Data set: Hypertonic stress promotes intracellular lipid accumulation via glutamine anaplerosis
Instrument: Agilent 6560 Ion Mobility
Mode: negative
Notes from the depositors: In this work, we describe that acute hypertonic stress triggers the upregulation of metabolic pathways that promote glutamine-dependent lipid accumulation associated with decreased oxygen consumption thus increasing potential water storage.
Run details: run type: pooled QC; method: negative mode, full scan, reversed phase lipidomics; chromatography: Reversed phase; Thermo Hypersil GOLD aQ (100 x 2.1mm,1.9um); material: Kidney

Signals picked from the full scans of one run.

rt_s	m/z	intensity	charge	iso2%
1145	361.0091	1.5e4	-	-
1145	1019.0652	9.9e3	-	-
1145	745.7800	8.2e3	-	-
1145	1187.0823	8.2e3	-	-
1146	351.0073	2.1e4	-	-
1146	207.0046	9.3e3	-	-
1147	1406.0035	1.9e4	-	-
1147	789.0474	1.4e4	-	-
1148	561.0285	1.6e4	-	-
1148	199.0006	9.6e3	-	-
1148	299.1497	8.0e3	-	-
1149	337.0003	1.4e4	-	-
1149	817.0506	1.3e4	-	-
1149	266.9986	1.2e4	-	-
1149	337.0276	1.2e4	-	-
1149	178.9942	9.7e3	-	-
1150	581.0261	1.4e4	-	-
1150	767.0467	1.4e4	-	-
1150	247.0002	1.4e4	-	-
1150	263.0025	1.2e4	-	-
1151	1065.0696	9.9e3	-	-
1151	211.0000	9.2e3	-	-
1152	337.0080	1.4e4	-	-
1153	473.0154	1.6e4	-	-
1153	1175.0635	1.1e4	-	-
1153	1174.0430	9.3e3	-	-
1154	419.0145	1.5e4	-	-
1154	489.0196	1.3e4	-	-
1154	292.9968	1.1e4	-	-
1154	1173.0814	8.4e3	-	-
1155	273.0095	1.4e4	-	-
1155	284.9987	1.3e4	-	-
1155	218.9879	1.1e4	-	-
1155	251.0023	1.0e4	-	-
1156	304.9975	1.5e4	-	-
1156	617.0320	1.3e4	-	-
1157	463.0175	1.5e4	-	-
1157	1029.0652	1.0e4	-	-
1159	299.0009	1.6e4	-	-
1159	127.0398	8.2e3	-	-
1160	242.9880	1.5e4	-	-
1160	1045.0652	1.1e4	-	-
1161	883.0553	1.3e4	-	-
1161	929.0588	1.2e4	-	-
1161	596.5263	9.8e3	-	-
1161	1189.0810	7.9e3	-	-
1162	387.0150	1.6e4	-	-
1162	337.0077	1.4e4	-	-
1162	296.9975	1.3e4	-	-
1162	234.9998	1.1e4	-	-
1162	1073.0689	9.9e3	-	-
1163	611.0319	1.6e4	-	-
1163	539.0259	1.3e4	-	-
1163	961.0617	1.1e4	-	-
1163	267.0055	1.1e4	-	-
1164	431.2281	7.8e3	-	-
1165	295.0018	1.4e4	-	-
1165	311.0032	1.1e4	-	-
1165	957.0605	1.1e4	-	-
1165	266.9879	1.1e4	-	-
1165	985.0630	1.1e4	-	-
1166	391.0064	1.9e4	-	-
1166	214.9965	9.6e3	-	-
1167	629.0326	1.5e4	-	-
1167	795.0467	1.3e4	-	-
1167	233.0037	1.1e4	-	-
1167	1059.0671	1.0e4	-	-
1167	257.1388	8.0e3	-	-
1168	257.0031	1.4e4	-	-
1168	525.0252	1.4e4	-	-
1168	245.0016	1.3e4	-	-
1168	989.0631	1.1e4	-	-
1168	1031.0641	1.0e4	-	-
1169	269.0011	1.8e4	-	-
1169	559.0273	1.5e4	-	-
1169	1217.0830	8.0e3	-	-
1170	401.0097	2.0e4	-	-
1171	276.9963	1.8e4	-	-
1171	621.0339	1.4e4	-	-
1171	393.0107	1.3e4	-	-
1171	951.0605	1.1e4	-	-
1171	212.9968	1.1e4	-	-
1171	1017.0643	1.0e4	-	-
1173	569.0270	1.6e4	-	-
1173	305.0205	1.3e4	-	-
1174	921.0586	1.2e4	-	-
1175	357.1901	8.5e3	-	-
1176	403.0125	1.5e4	-	-
1176	315.0038	1.2e4	-	-
1176	337.0277	1.1e4	-	-
1176	111.0450	9.1e3	-	-
1176	199.0006	7.9e3	-	-
1176	859.6894	7.7e3	-	-
1177	204.9909	1.7e4	-	-
1177	289.0069	1.6e4	-	-
1177	327.0025	1.5e4	-	-
1177	349.0064	1.4e4	-	-
1178	369.0042	1.8e4	-	-
1178	255.0052	1.1e4	-	-
1178	1191.0798	7.7e3	-	-
1178	190.9936	7.7e3	-	-
1179	236.9972	1.7e4	-	-
1179	973.0617	1.0e4	-	-
1179	1201.0834	7.9e3	-	-
1180	325.0018	1.5e4	-	-
1180	369.0338	1.1e4	-	-
1181	565.0271	1.7e4	-	-
1181	299.0025	1.4e4	-	-
1181	297.0155	8.8e3	-	-
1181	1197.0810	7.9e3	-	-
1181	202.9948	7.9e3	-	-
1182	583.0294	1.6e4	-	-
1182	315.0068	1.3e4	-	-
1182	271.0173	8.9e3	-	-
1183	507.0225	1.4e4	-	-
1183	218.9879	1.1e4	-	-
1183	387.2019	8.5e3	-	-
1184	497.0223	1.7e4	-	-
1184	244.9947	1.4e4	-	-
1184	260.9987	1.0e4	-	-
1186	387.0155	1.7e4	-	-
1186	230.9967	1.2e4	-	-
1186	255.0043	1.1e4	-	-
1186	969.0623	1.1e4	-	-
1187	449.0165	1.5e4	-	-
1187	941.0607	1.1e4	-	-
1188	297.0013	1.5e4	-	-
1188	1027.0669	1.0e4	-	-
1188	1109.0739	8.8e3	-	-
1189	477.0199	1.5e4	-	-
1189	263.0027	1.2e4	-	-
1189	178.9942	8.0e3	-	-
1189	205.0063	8.0e3	-	-
1190	305.0065	1.4e4	-	-
1190	209.0033	1.3e4	-	-
1190	917.0582	1.2e4	-	-
1190	207.0046	9.2e3	-	-
1190	299.1498	8.1e3	-	-
1191	1061.0673	1.0e4	-	-
1192	276.9960	1.9e4	-	-
1192	218.9879	1.3e4	-	-
1192	873.0537	1.3e4	-	-
1192	228.9909	1.1e4	-	-
1192	1083.0718	9.5e3	-	-
1193	212.9978	1.1e4	-	-
1193	111.0450	1.0e4	-	-
1194	663.0347	1.4e4	-	-
1194	279.0009	1.1e4	-	-
1195	285.0006	1.5e4	-	-
1195	337.0085	1.4e4	-	-
1196	304.9985	1.5e4	-	-
1196	475.0198	1.4e4	-	-
1196	305.0200	1.2e4	-	-
1196	231.0039	1.2e4	-	-
1196	186.9994	1.1e4	-	-
1196	270.9970	1.0e4	-	-
1197	555.0247	1.4e4	-	-
1197	845.0513	1.2e4	-	-
1198	579.0286	1.7e4	-	-
1198	264.9909	1.4e4	-	-
1198	230.9873	1.2e4	-	-
1199	437.0183	1.9e4	-	-
1199	298.9943	1.5e4	-	-
1199	493.0219	1.4e4	-	-
1199	266.9985	1.1e4	-	-
1199	299.0115	1.1e4	-	-
1199	265.0087	9.6e3	-	-
1200	549.0239	1.5e4	-	-
1200	251.0021	1.1e4	-	-
1200	243.0041	1.1e4	-	-
1200	200.9984	7.8e3	-	-
1201	341.0051	2.5e4	-	-
1201	455.0159	2.0e4	-	-
1201	337.0274	1.2e4	-	-
1202	303.0044	1.4e4	-	-
1203	254.9933	1.5e4	-	-
1203	336.9989	1.4e4	-	-
1203	327.0025	1.3e4	-	-
1203	244.9957	1.3e4	-	-
1203	759.0435	1.3e4	-	-
1203	1051.0685	9.9e3	-	-
1204	427.0156	1.5e4	-	-
1204	242.9878	1.5e4	-	-
1204	439.0145	1.4e4	-	-
1204	263.0030	1.3e4	-	-
1204	1013.0651	1.1e4	-	-
1204	166.9939	9.0e3	-	-
1205	335.0063	1.4e4	-	-
1205	313.2380	9.1e3	-	-
1206	431.0136	1.6e4	-	-
1207	596.5264	1.2e4	-	-
1207	220.9850	1.0e4	-	-
1207	260.9966	1.0e4	-	-
1208	994.9372	1.3e4	-	-
1209	357.0047	1.8e4	-	-
1209	254.9881	1.6e4	-	-
1209	441.0122	1.6e4	-	-
1209	264.9951	1.6e4	-	-
1209	283.0040	1.4e4	-	-
1209	1189.0816	8.4e3	-	-
